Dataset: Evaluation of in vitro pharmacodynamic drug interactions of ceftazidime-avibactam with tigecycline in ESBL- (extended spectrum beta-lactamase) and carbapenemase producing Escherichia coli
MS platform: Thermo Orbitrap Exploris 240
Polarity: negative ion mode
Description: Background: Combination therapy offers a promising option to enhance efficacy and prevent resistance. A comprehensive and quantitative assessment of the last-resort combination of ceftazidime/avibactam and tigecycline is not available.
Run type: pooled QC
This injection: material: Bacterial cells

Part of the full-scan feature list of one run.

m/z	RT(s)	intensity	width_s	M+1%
206.9328	101	1.2e5	9	-
132.0569	101	1.3e6	3	-
118.0412	101	7.2e5	2	-
148.0518	101	4.9e5	3	-
123.0566	101	4.7e5	3	-
136.0518	101	4.7e5	3	-
121.0521	101	4.5e5	3	-
150.0675	101	4.0e5	2	-
134.0361	101	3.9e5	3	-
112.0171	101	2.2e5	2	-
107.0382	101	2.0e5	3	-
163.0403	102	8.0e5	6	9
134.8948	102	3.6e5	9	-
133.9919	102	3.4e5	3	-
199.9529	102	1.2e5	3	-
136.8919	102	1.2e5	8	-
286.9675	102	1.1e5	4	-
61.0183	103	1.8e6	4	-
208.9187	103	3.8e5	4	-
173.8293	103	3.1e5	34	-
186.1138	103	2.3e5	9	-
284.9692	103	2.2e5	4	-
245.0294	103	2.0e5	2	-
133.0522	103	1.8e5	5	-
171.8320	103	9.5e5	35	-
210.9167	103	2.0e5	4	-
297.8513	103	1.2e5	3	-
121.0296	104	1.5e5	20	-
160.9358	104	1.1e5	9	-
285.1459	105	1.6e5	6	16
145.0872	105	1.3e5	13	-
136.8634	106	8.3e5	8	-
180.0339	106	5.8e5	5	-
194.9061	106	1.9e5	26	-
277.0097	106	1.4e5	6	-
315.0951	106	1.0e5	5	-
179.9189	107	1.4e5	3	-
267.2332	107	1.4e5	39	-
155.8744	108	5.4e5	3	-
157.8726	108	1.8e5	3	-
226.9461	108	1.1e5	4	-
157.8713	108	1.1e5	3	-
275.0115	108	3.8e5	6	-
83.0252	109	2.2e6	16	-
167.8369	109	1.8e6	5	-
145.0522	109	3.4e5	3	-
130.0413	109	2.5e5	4	-
233.1046	109	2.2e5	4	11
131.0366	109	2.1e5	3	-
159.0680	109	1.8e5	6	-
122.0362	109	1.4e5	7	-
134.8663	111	9.0e5	17	-
267.0922	112	1.1e5	6	-
271.1666	112	1.0e5	7	-
203.0353	113	3.3e5	4	-
131.0365	113	1.5e5	3	-
202.0274	113	1.1e5	4	-
194.9740	113	7.4e5	2	-
275.0115	113	4.8e5	2	-
196.9722	113	3.2e5	2	-
277.0096	113	2.3e5	2	-
136.8634	114	1.0e6	6	-
121.0297	114	1.4e5	11	-
214.1451	114	1.2e5	7	-
180.9238	115	9.6e5	14	-
232.9249	115	1.2e5	58	-
136.8634	116	9.2e5	3	-
342.2403	116	3.9e5	7	18
208.9348	116	1.4e5	23	-
378.2173	116	1.4e5	9	15
170.8335	117	6.5e5	33	-
61.9884	118	1.7e6	13	-
405.2363	118	1.7e5	9	-
145.0522	118	4.3e5	2	-
107.0365	118	4.2e5	2	-
277.0096	118	2.4e5	4	-
131.0365	118	2.1e5	2	-
144.0569	118	1.3e5	3	-
114.9363	118	1.1e5	2	-
61.0182	119	2.0e6	5	-
249.8408	119	1.5e5	36	-
180.9238	119	1.2e6	3	3
141.0171	119	7.2e5	26	-
168.8365	119	4.1e5	33	-
172.8303	119	3.1e5	32	-
156.9125	119	1.5e5	34	-
136.8634	120	9.5e5	4	-
245.8452	120	3.8e5	36	-
247.8432	121	3.9e5	38	-
403.1843	121	1.2e5	19	-
356.1722	121	1.1e5	39	-
83.0252	122	1.6e6	7	-
65.0146	122	1.5e6	3	-
174.8295	122	1.3e5	33	-
114.9365	123	1.1e5	11	-
136.8634	123	9.7e5	3	-
61.9884	124	2.0e6	6	-
184.9190	125	1.6e5	35	-
194.8559	125	3.6e5	18	-
196.8531	125	2.4e5	23	-
195.8554	125	1.3e5	31	-
198.8511	125	1.1e5	14	-
167.8369	126	2.1e6	18	-
83.0252	126	1.6e6	4	-
143.0716	126	1.7e5	11	-
138.0675	126	1.2e5	12	-
65.0146	128	1.6e6	19	-
136.8634	128	1.0e6	6	-
232.7641	128	9.8e5	29	-
234.7617	128	7.1e5	28	-
230.7665	128	6.1e5	28	-
236.7592	128	2.0e5	25	-
466.1870	128	2.0e5	5	22
480.2026	129	2.4e5	4	22
209.9692	130	1.7e5	4	-
354.2040	130	1.1e5	8	23
167.8369	130	1.8e6	8	-
121.0297	131	1.8e5	15	-
248.0802	131	1.6e5	15	31
136.8634	132	9.6e5	9	-
159.8870	132	1.2e5	46	-
61.9884	133	2.0e6	9	-
83.0252	133	1.4e6	5	-
126.9531	133	2.4e5	4	-
194.9739	134	2.1e6	3	5
203.9397	134	1.4e6	24	4
275.0114	134	9.9e5	3	12
171.0679	134	5.5e5	3	11
227.9842	134	4.3e5	20	-
157.0522	134	3.7e5	3	-
159.0679	134	3.5e5	3	-
186.0787	134	3.4e5	3	-
204.9349	134	2.9e5	3	-
163.0628	134	2.6e5	3	-
198.0787	134	2.5e5	3	-
213.0896	134	2.2e5	3	-
173.0836	134	2.1e5	3	-
172.0631	134	2.0e5	3	-
229.9823	134	1.9e5	8	-
312.7315	134	1.9e5	3	-
251.9954	134	1.9e5	4	-
225.0896	134	1.8e5	3	-
207.9350	134	1.7e5	35	-
206.9328	134	1.7e5	3	-
294.8703	134	1.7e5	4	-
210.0787	134	1.5e5	3	-
314.7291	134	1.5e5	3	-
183.0679	134	1.4e5	3	-
212.0945	134	1.4e5	3	-
175.0627	134	1.4e5	3	-
189.0785	134	1.3e5	3	-
292.8724	134	1.3e5	6	-
177.0783	134	1.2e5	3	-
310.7334	134	1.2e5	3	-
184.0630	134	1.2e5	3	-
162.0675	134	1.2e5	3	-
200.0944	134	1.2e5	3	-
185.0835	134	1.2e5	3	-
205.0733	134	1.2e5	6	-
239.1052	134	1.1e5	3	-
237.0896	134	1.1e5	3	-
242.9505	134	1.0e5	3	-
161.0835	134	1.0e5	3	-
202.0737	134	1.0e5	3	-
114.9364	134	1.0e5	3	-
141.0171	135	7.1e5	9	-
115.0402	135	6.4e5	7	4
331.8422	137	1.6e5	7	-
134.0474	139	1.1e6	9	5
121.0297	139	2.2e5	7	-
231.9458	140	5.5e5	7	5
138.8603	140	1.9e5	119	-
83.0252	141	1.4e6	8	-
243.1716	141	2.9e5	11	-
173.0836	141	1.1e5	15	-
144.0569	141	1.1e5	4	-
136.8634	141	9.6e5	6	-
213.0897	141	1.3e5	6	-
61.9884	143	2.0e6	6	-
145.0522	143	4.1e5	4	-
107.0445	143	3.7e5	4	-
107.0365	143	3.6e5	4	-
130.0413	143	3.0e5	6	-
131.0365	143	2.2e5	4	-
148.0518	143	1.8e5	4	-
105.0460	143	1.6e5	8	-
96.0568	143	1.1e5	11	-
177.0784	143	1.0e5	7	-
302.0664	143	6.8e5	9	12
131.0716	143	2.8e5	36	-
61.0182	144	2.0e6	6	-
329.0855	144	3.5e5	9	11
266.0897	145	4.3e5	8	11
312.0953	145	4.1e5	8	16
326.1110	146	1.2e6	8	13
424.1500	146	1.8e5	6	19
84.9513	146	8.5e5	6	-
167.9320	146	1.8e5	6	-
350.0515	146	1.7e5	4	-
188.8978	146	1.1e5	4	-
